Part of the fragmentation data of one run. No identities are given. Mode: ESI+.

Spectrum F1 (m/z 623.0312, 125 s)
> 250.9081 162;
> 329.9807 148;
> 393.9633 233;
> 430.9491 145;
> 466.9864 170;
> 471.4903 170;
> 477.9948 189;
> 540.0096 875;
> 619.9958 197;
> 623.0281 999

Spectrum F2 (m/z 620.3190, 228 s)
> 201.1245 294;
> 219.1485 308;
> 337.1035 365;
> 387.0230 365;
> 417.0374 346;
> 458.9248 312;
> 477.9945 488;
> 478.9525 398;
> 540.0043 999;
> 540.9888 431

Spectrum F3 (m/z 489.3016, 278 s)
> 244.2775 212;
> 353.2296 304;
> 369.1992 230;
> 371.0664 212;
> 387.1714 205;
> 413.2577 240;
> 415.3056 205;
> 462.4274 226;
> 470.2848 226;
> 489.3012 999

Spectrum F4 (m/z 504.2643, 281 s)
> 89.1200 108;
> 101.0823 180;
> 127.1293 118;
> 169.0945 150;
> 169.9978 143;
> 200.0926 122;
> 344.9808 120;
> 399.9714 134;
> 502.2324 113;
> 504.2637 999

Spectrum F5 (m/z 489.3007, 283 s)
> 133.0784 264;
> 146.0877 205;
> 181.0867 220;
> 219.8817 234;
> 227.0667 209;
> 337.2618 216;
> 413.2693 523;
> 470.2810 545;
> 472.2808 227;
> 489.3027 999

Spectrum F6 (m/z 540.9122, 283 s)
> 152.9968 166;
> 210.0674 156;
> 352.9472 797;
> 354.9460 999;
> 355.9492 213;
> 379.0314 666;
> 380.0410 197;
> 381.0305 324;
> 538.9105 214;
> 540.9161 422

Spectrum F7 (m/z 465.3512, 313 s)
> 111.0578 136;
> 125.0003 127;
> 133.0831 134;
> 134.0664 129;
> 184.0744 999;
> 268.0756 219;
> 269.1670 123;
> 282.2796 131;
> 322.9561 142;
> 383.0993 134

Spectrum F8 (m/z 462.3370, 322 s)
> 109.0082 90;
> 119.0870 85;
> 141.1875 80;
> 184.0729 999;
> 264.2489 81;
> 264.2704 83;
> 269.7316 80;
> 282.2803 143;
> 320.1936 112;
> 337.2155 88

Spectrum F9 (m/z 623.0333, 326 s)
> 105.0966 286;
> 129.0621 316;
> 282.2820 355;
> 337.0917 263;
> 366.8264 290;
> 393.9691 332;
> 437.1946 286;
> 477.9998 335;
> 540.0045 999;
> 623.0324 888

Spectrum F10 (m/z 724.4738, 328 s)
> 148.9827 117;
> 300.2746 112;
> 312.0685 113;
> 348.9022 119;
> 424.0898 104;
> 437.1945 999;
> 438.2011 132;
> 438.2537 104;
> 439.1894 284;
> 722.9484 115

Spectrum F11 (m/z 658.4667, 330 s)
> 111.0536 88;
> 156.0671 100;
> 227.2616 81;
> 244.2632 999;
> 245.2707 160;
> 245.3062 88;
> 337.1219 84;
> 437.2009 134;
> 561.1445 84;
> 595.9426 93

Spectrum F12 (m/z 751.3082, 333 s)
> 119.0848 80;
> 337.1031 133;
> 437.1930 999;
> 437.2646 122;
> 438.1927 237;
> 438.3051 99;
> 439.2087 80;
> 479.1052 81;
> 553.1778 81;
> 713.4292 80

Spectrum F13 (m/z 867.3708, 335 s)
> 263.1643 29;
> 277.8553 28;
> 415.2124 39;
> 437.1990 31;
> 438.2008 36;
> 453.0649 31;
> 453.1688 999;
> 454.1684 281;
> 455.1651 133;
> 456.1676 41

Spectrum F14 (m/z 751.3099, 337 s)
> 184.0763 72;
> 263.0095 53;
> 337.1057 108;
> 337.2058 51;
> 338.1050 50;
> 437.1928 999;
> 438.1945 326;
> 439.1882 104;
> 439.4542 59;
> 578.3672 49

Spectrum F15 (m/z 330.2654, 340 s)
> 56.9957 145;
> 105.0334 456;
> 105.0721 163;
> 117.9984 239;
> 123.1198 163;
> 130.0666 159;
> 149.0590 999;
> 150.0624 159;
> 163.1105 148;
> 241.1532 163

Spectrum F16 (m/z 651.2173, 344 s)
> 107.0866 78;
> 337.1029 999;
> 337.2313 132;
> 338.1099 239;
> 339.1184 91;
> 353.1888 81;
> 406.1774 96;
> 532.2476 88;
> 612.3291 76;
> 632.9572 78

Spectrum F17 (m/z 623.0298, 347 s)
> 185.1349 370;
> 245.2230 379;
> 303.2163 469;
> 324.2551 644;
> 337.1024 779;
> 437.1924 424;
> 478.0017 489;
> 540.0004 419;
> 558.0233 539;
> 623.0281 999

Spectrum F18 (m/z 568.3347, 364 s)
> 173.0791 185;
> 184.0737 999;
> 185.0906 166;
> 313.2809 137;
> 322.2704 142;
> 349.2362 137;
> 383.2531 255;
> 481.2261 207;
> 485.1848 144;
> 529.2054 205

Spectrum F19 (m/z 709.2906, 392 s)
> 184.0751 181;
> 185.0753 46;
> 186.0780 17;
> 249.1736 14;
> 331.1812 13;
> 365.1366 999;
> 366.1396 241;
> 367.1437 47;
> 368.1478 14;
> 411.3322 16

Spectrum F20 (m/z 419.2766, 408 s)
> 80.0963 154;
> 123.1182 249;
> 129.0144 134;
> 149.0229 134;
> 164.8513 146;
> 181.0412 121;
> 293.1335 160;
> 334.1863 156;
> 362.7521 152;
> 419.2772 999

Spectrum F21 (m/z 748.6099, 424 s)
> 68.9914 79;
> 134.0871 52;
> 138.0567 74;
> 148.0791 59;
> 184.0731 999;
> 185.0773 226;
> 389.3147 65;
> 604.5483 177;
> 605.5250 54;
> 605.5594 56

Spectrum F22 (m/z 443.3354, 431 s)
> 98.9868 114;
> 129.1454 94;
> 139.1681 90;
> 163.0214 85;
> 171.0828 117;
> 179.0754 95;
> 287.1560 88;
> 345.2504 91;
> 424.3799 95;
> 443.3324 999

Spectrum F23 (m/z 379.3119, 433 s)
> 133.0886 159;
> 153.0965 168;
> 155.0704 161;
> 162.1673 159;
> 182.0806 154;
> 204.1736 140;
> 339.2200 136;
> 361.3492 174;
> 362.3550 140;
> 379.3102 999

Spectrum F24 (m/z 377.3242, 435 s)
> 107.0661 968;
> 121.1042 874;
> 136.9286 999;
> 147.0746 843;
> 148.0840 921;
> 175.1158 827;
> 204.1510 827;
> 219.1487 890;
> 316.2118 905;
> 375.2306 952

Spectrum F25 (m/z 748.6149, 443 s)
> 125.0026 40;
> 160.9925 37;
> 184.0734 999;
> 185.0770 127;
> 186.0730 44;
> 233.0789 33;
> 270.3064 46;
> 604.5329 158;
> 605.5479 90;
> 606.5446 35

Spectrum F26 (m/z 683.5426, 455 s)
> 133.0922 154;
> 169.0430 124;
> 317.2693 145;
> 349.2684 126;
> 351.2507 216;
> 353.2640 999;
> 354.2682 297;
> 427.2681 133;
> 661.3080 141;
> 669.3320 139

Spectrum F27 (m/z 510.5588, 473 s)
> 87.9696 107;
> 109.1035 170;
> 138.0564 192;
> 184.1352 105;
> 254.2871 127;
> 255.2784 148;
> 278.1332 102;
> 282.3089 147;
> 422.4697 102;
> 510.5622 999

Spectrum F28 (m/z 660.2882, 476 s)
> 131.0976 192;
> 133.1035 202;
> 142.0484 186;
> 264.2678 189;
> 309.1882 189;
> 337.0666 205;
> 345.2096 180;
> 459.4056 217;
> 466.8402 195;
> 660.2880 999

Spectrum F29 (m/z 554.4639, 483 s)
> 103.0727 166;
> 133.0870 999;
> 142.1720 197;
> 155.1848 341;
> 177.1100 321;
> 283.1705 236;
> 299.0534 170;
> 301.2131 313;
> 398.2131 149;
> 419.1678 232

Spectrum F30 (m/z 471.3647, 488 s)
> 101.0223 123;
> 117.0973 102;
> 133.0897 95;
> 147.1177 102;
> 184.0706 149;
> 185.1575 121;
> 362.1956 95;
> 367.0807 99;
> 468.5167 107;
> 471.3643 999

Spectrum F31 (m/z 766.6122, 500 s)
> 184.0732 999;
> 185.0776 212;
> 186.0778 106;
> 221.1750 160;
> 222.1767 91;
> 236.1623 158;
> 250.1769 232;
> 266.1707 154;
> 294.1713 69;
> 408.3069 66

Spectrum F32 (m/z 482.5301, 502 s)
> 226.2565 236;
> 240.2720 166;
> 254.2823 430;
> 258.2839 178;
> 335.3468 162;
> 341.2974 204;
> 347.2928 176;
> 464.5142 227;
> 480.4047 164;
> 482.5310 999

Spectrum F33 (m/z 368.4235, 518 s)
> 77.9161 75;
> 105.0626 81;
> 116.1079 89;
> 117.0716 82;
> 161.1336 75;
> 163.1458 152;
> 173.1300 102;
> 186.0882 106;
> 288.9206 74;
> 368.4259 999

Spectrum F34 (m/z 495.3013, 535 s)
> 109.1017 70;
> 110.0693 49;
> 254.2697 57;
> 255.2260 84;
> 363.2075 58;
> 492.3931 60;
> 492.5164 53;
> 493.3549 64;
> 493.4067 53;
> 495.3007 999

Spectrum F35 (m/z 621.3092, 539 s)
> 184.0748 377;
> 215.1420 546;
> 223.0511 362;
> 264.2685 523;
> 265.2710 392;
> 271.2022 779;
> 279.1169 999;
> 335.1824 425;
> 453.1232 470;
> 509.1870 928

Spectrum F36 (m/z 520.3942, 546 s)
> 163.1460 86;
> 205.0751 75;
> 209.1486 81;
> 254.2476 999;
> 255.2487 367;
> 266.2204 95;
> 459.3546 104;
> 461.3587 93;
> 473.5305 77;
> 520.3984 480

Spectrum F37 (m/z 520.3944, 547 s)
> 181.1212 71;
> 254.2474 999;
> 254.2875 109;
> 255.2510 374;
> 256.2533 102;
> 267.1549 73;
> 268.2669 68;
> 334.0987 65;
> 477.3669 83;
> 520.3930 483

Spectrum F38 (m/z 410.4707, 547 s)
> 95.0883 86;
> 104.1042 78;
> 132.1003 233;
> 133.1034 76;
> 184.0718 85;
> 184.1028 99;
> 242.2857 72;
> 325.1416 79;
> 341.1771 76;
> 410.4700 999

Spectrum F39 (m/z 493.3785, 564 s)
> 329.9373 106;
> 397.3781 133;
> 405.3272 739;
> 406.3305 250;
> 433.3214 999;
> 433.3827 109;
> 434.3217 164;
> 451.3353 691;
> 452.3324 174;
> 490.3867 116

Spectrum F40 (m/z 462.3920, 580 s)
> 137.1335 121;
> 219.1459 119;
> 255.1309 153;
> 281.1256 119;
> 334.2271 121;
> 343.2633 132;
> 420.3463 678;
> 421.3440 221;
> 422.3530 174;
> 462.3965 999

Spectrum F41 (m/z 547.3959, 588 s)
> 135.1158 235;
> 267.1556 196;
> 282.2833 999;
> 283.2868 208;
> 284.2580 884;
> 405.2890 262;
> 431.4203 169;
> 487.3765 169;
> 489.3955 368;
> 490.3969 179

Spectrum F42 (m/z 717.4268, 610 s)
> 184.0746 578;
> 243.1296 75;
> 421.2411 76;
> 441.2236 82;
> 497.2785 999;
> 498.2850 234;
> 500.2811 94;
> 536.5031 72;
> 579.5485 87;
> 717.4271 209

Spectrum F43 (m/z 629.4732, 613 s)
> 98.0676 194;
> 142.9504 173;
> 147.1181 181;
> 153.1409 175;
> 243.2136 167;
> 286.3084 173;
> 317.2089 416;
> 375.2462 167;
> 619.2602 175;
> 629.4692 999

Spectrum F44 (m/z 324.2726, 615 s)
> 99.0346 56;
> 100.0301 45;
> 112.0211 122;
> 123.0789 45;
> 175.1003 53;
> 265.1129 58;
> 283.1591 53;
> 292.1095 48;
> 322.2248 53;
> 324.2710 999

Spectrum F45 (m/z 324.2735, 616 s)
> 100.0204 100;
> 112.0215 144;
> 121.0893 53;
> 149.9019 53;
> 154.0678 56;
> 170.1595 51;
> 296.1978 55;
> 322.1650 57;
> 322.2994 51;
> 324.2731 999

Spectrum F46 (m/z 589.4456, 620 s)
> 97.1034 190;
> 232.9090 228;
> 449.4319 179;
> 529.4340 484;
> 530.4358 210;
> 531.4714 589;
> 532.4219 238;
> 541.4581 259;
> 587.4750 681;
> 589.4487 999

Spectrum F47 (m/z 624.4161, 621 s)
> 252.2610 173;
> 313.2793 195;
> 439.2055 215;
> 495.2654 999;
> 496.2725 589;
> 551.3307 856;
> 552.3240 808;
> 607.3865 451;
> 608.4075 386;
> 609.4156 202

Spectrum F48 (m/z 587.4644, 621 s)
> 110.0754 120;
> 177.0808 110;
> 335.1811 122;
> 343.1597 120;
> 388.4008 114;
> 469.4079 118;
> 510.5627 115;
> 529.4236 250;
> 530.4293 200;
> 587.4639 999

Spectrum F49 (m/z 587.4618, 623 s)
> 258.2847 33;
> 277.2550 34;
> 286.3124 48;
> 349.2871 36;
> 394.7598 38;
> 529.4166 41;
> 531.4829 48;
> 584.4825 33;
> 585.4529 54;
> 587.4621 999

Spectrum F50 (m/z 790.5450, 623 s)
> 124.0881 219;
> 164.0079 198;
> 184.0742 999;
> 467.5285 189;
> 510.5657 185;
> 511.5608 171;
> 536.5748 506;
> 605.5533 250;
> 650.5065 206;
> 790.5438 348

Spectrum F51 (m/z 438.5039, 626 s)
> 214.2542 146;
> 226.2523 311;
> 230.1454 165;
> 242.2482 137;
> 243.0966 135;
> 244.2662 496;
> 291.2106 149;
> 385.4311 171;
> 436.3557 220;
> 438.5079 999

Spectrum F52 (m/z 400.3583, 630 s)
> 116.0693 108;
> 147.1324 111;
> 152.1536 163;
> 189.1268 135;
> 228.2036 121;
> 259.1874 124;
> 263.0838 117;
> 357.2200 124;
> 398.3809 179;
> 400.3586 999

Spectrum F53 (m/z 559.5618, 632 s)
> 191.1139 126;
> 264.2680 170;
> 271.2885 203;
> 272.2849 142;
> 272.3298 128;
> 279.1524 126;
> 482.5347 140;
> 501.4107 142;
> 556.5574 315;
> 559.5643 999

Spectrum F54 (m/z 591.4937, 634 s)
> 310.3121 187;
> 469.4261 215;
> 529.4252 352;
> 530.4285 159;
> 531.4711 632;
> 532.4777 166;
> 588.4639 135;
> 589.4573 637;
> 589.5486 114;
> 591.4949 999

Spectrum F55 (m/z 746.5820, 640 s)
> 184.0714 999;
> 209.1171 152;
> 308.2912 149;
> 337.3155 131;
> 339.2910 175;
> 451.3346 151;
> 466.5368 290;
> 564.5355 152;
> 605.5570 420;
> 606.5558 165

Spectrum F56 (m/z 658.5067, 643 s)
> 109.0807 301;
> 123.0930 986;
> 124.0866 999;
> 165.1092 310;
> 166.1005 552;
> 209.1053 329;
> 264.2292 292;
> 405.2202 324;
> 591.5151 329;
> 656.6318 452

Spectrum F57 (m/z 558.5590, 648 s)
> 106.0913 153;
> 124.0855 139;
> 200.0647 133;
> 270.2786 219;
> 311.2962 302;
> 312.3000 324;
> 318.3324 171;
> 499.4464 143;
> 555.5500 603;
> 558.5593 999

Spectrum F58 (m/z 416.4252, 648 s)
> 100.0856 89;
> 116.9921 86;
> 142.1578 83;
> 167.1436 95;
> 202.1026 80;
> 226.2080 99;
> 245.1173 82;
> 318.3147 86;
> 321.1617 83;
> 416.4236 999

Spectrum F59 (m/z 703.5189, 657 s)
> 124.0851 549;
> 166.1006 169;
> 191.1762 179;
> 287.0710 165;
> 339.2899 999;
> 339.3212 173;
> 340.2937 382;
> 466.5323 368;
> 561.5133 288;
> 701.5543 217

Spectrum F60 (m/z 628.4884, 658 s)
> 116.0754 54;
> 133.0851 56;
> 161.1318 99;
> 313.2719 116;
> 338.3186 57;
> 560.5011 999;
> 561.5013 313;
> 562.4999 110;
> 571.4639 60;
> 593.6277 62

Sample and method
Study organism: Pseudomonas aeruginosa group
Instrument: maXis
Sample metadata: material: sputum culture in artificial CF medium; setting: pH 5; health: cystic fibrosis
Data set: WinCF pH Experiments
